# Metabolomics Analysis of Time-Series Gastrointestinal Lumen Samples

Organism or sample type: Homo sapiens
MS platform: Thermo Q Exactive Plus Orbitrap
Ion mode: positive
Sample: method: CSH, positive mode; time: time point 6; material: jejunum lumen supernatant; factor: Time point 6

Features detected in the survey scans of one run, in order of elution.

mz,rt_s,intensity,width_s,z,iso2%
347.096,24,1.9e5,2,-,-
625.226,24,1.9e5,2,-,-
301.091,24,1.9e5,1,-,-
305.101,24,1.2e5,2,-,-
373.185,24,9.6e4,4,-,-
579.223,24,8.3e4,3,-,-
275.279,24,8.3e4,3,-,-
219.027,25,5.5e5,1,-,-
275.111,25,5.3e5,2,-,-
189.074,25,5.0e5,2,-,-
146.093,25,4.6e5,2,-,-
371.169,25,4.5e5,2,-,-
231.085,25,4.0e5,1,-,-
296.170,25,3.0e5,2,-,-
185.065,25,2.9e5,2,-,-
432.282,25,2.9e5,4,-,-
218.152,25,2.6e5,2,-,-
388.256,25,2.4e5,2,-,-
420.188,25,2.4e5,3,-,-
134.118,25,2.1e5,2,-,-
267.133,25,2.1e5,3,-,-
157.084,25,1.9e5,4,-,-
157.098,25,1.9e5,1,-,-
337.091,25,1.8e5,2,-,-
287.111,25,1.8e5,1,-,-
323.170,25,1.8e5,2,-,-
476.309,25,1.7e5,3,-,-
320.257,25,1.7e5,1,-,-
153.066,25,1.6e5,3,-,-
295.039,25,1.5e5,1,-,-
246.244,25,1.3e5,2,-,-
247.044,25,1.3e5,3,-,-
241.155,25,1.2e5,3,-,-
293.160,25,1.2e5,2,-,-
230.176,25,4.8e5,4,-,-
239.150,25,4.3e5,4,-,-
168.124,25,4.1e5,3,-,-
162.113,25,2.2e5,3,-,-
184.134,25,2.2e5,3,-,-
196.156,25,2.1e5,4,-,-
344.229,25,2.0e5,4,-,-
256.176,25,2.0e5,4,-,-
120.081,25,1.8e5,4,-,-
170.118,25,1.8e5,5,-,-
300.203,25,1.6e5,4,-,-
212.150,25,1.4e5,5,-,-
123.056,25,1.2e5,2,-,-
158.154,25,1.1e5,3,-,-
200.129,25,1.0e5,2,-,-
220.170,25,1.0e5,5,-,-
166.123,25,1.0e5,1,-,-
226.144,25,9.4e4,3,-,-
196.134,25,9.4e4,3,-,-
144.139,25,9.0e4,8,-,-
185.129,25,3.8e5,4,-,-
267.112,25,1.5e5,3,-,-
210.150,25,1.3e5,3,-,-
339.075,25,1.1e5,3,-,-
196.078,26,5.5e5,3,-,-
174.150,26,2.7e5,3,-,-
538.283,26,3.8e5,2,-,-
249.159,26,3.3e5,2,-,-
153.068,26,3.0e5,2,-,-
252.141,26,2.3e5,3,-,-
225.111,26,2.2e5,2,-,-
212.166,26,2.0e5,5,-,-
134.061,26,1.8e5,3,-,-
178.134,26,1.7e5,3,-,-
195.082,26,1.6e5,2,-,-
167.013,26,1.6e5,2,-,-
209.155,26,1.5e5,1,-,-
318.146,26,1.4e5,2,-,-
560.265,26,1.4e5,2,-,-
295.116,26,1.4e5,3,-,-
241.136,26,1.3e5,3,-,-
240.181,26,1.3e5,7,-,-
371.148,26,1.2e5,2,-,-
311.054,26,1.1e5,1,-,-
345.155,26,9.9e4,2,-,-
182.986,26,8.7e4,6,-,-
180.139,26,8.3e4,2,-,-
179.144,26,8.1e4,2,-,-
172.134,27,4.8e5,3,-,-
462.269,27,4.5e5,2,-,-
215.126,27,4.5e5,2,-,-
151.112,27,4.2e5,3,-,-
203.140,27,3.6e5,2,-,-
385.196,27,3.6e5,2,-,-
308.187,27,3.1e5,3,-,-
340.261,27,3.1e5,2,-,-
397.185,27,2.9e5,3,-,-
125.987,27,2.8e5,54,-,-
288.182,27,2.7e5,3,-,-
211.145,27,2.6e5,3,-,-
133.102,27,2.5e5,3,-,-
394.245,27,2.4e5,4,-,-
183.102,27,2.3e5,4,-,-
475.327,27,2.0e5,2,-,-
186.149,27,2.0e5,3,-,-
441.247,27,2.0e5,4,-,-
